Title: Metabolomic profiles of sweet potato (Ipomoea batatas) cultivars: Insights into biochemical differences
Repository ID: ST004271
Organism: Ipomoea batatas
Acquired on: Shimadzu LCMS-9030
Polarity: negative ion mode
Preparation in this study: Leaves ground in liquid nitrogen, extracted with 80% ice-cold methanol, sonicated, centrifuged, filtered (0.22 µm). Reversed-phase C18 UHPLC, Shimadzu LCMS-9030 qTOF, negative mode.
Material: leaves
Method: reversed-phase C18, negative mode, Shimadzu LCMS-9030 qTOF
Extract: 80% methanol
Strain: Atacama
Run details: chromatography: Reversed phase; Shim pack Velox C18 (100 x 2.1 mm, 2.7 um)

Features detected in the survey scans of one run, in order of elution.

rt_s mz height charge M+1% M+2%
260 490.281 2.7e3 1 43 -
260 966.663 1.8e3 - - -
260 547.187 1.6e3 - - -
260 557.201 1.5e3 - - -
261 433.208 4.1e3 - - -
261 711.267 3.1e3 1 48 -
261 739.263 3.0e3 1 57 -
261 669.278 3.0e3 - - -
261 567.258 1.9e3 - - -
261 565.237 1.7e3 1 52 -
261 483.199 1.3e3 - - -
261 578.288 2.1e3 - - -
261 737.281 1.5e3 - - -
261 623.270 1.2e3 - - -
261 440.155 1.1e3 - - -
261 733.254 1.0e3 - - -
261 673.289 4.1e3 1 43 -
261 664.271 1.5e3 - - -
261 683.273 1.4e3 - - -
261 661.252 1.3e3 - - -
261 417.214 1.2e3 - - -
261 505.230 4.3e3 - - -
261 494.220 1.4e3 - - -
261 385.142 9.7e2 - - -
261 493.224 4.1e3 - - -
261 727.264 2.1e3 1 58 -
261 384.142 1.6e3 - - -
262 663.267 3.6e3 - - -
262 492.228 1.4e3 - - -
262 423.188 1.2e3 - - -
262 781.270 1.1e3 - - -
262 687.267 1.1e3 - - -
262 657.223 9.8e2 - - -
262 481.198 2.6e3 - - -
262 506.233 1.4e3 - - -
262 423.499 1.2e3 - - -
262 381.160 2.8e3 1 28 -
262 489.270 1.7e3 - - -
262 959.267 1.5e3 - - -
262 494.230 1.1e3 - - -
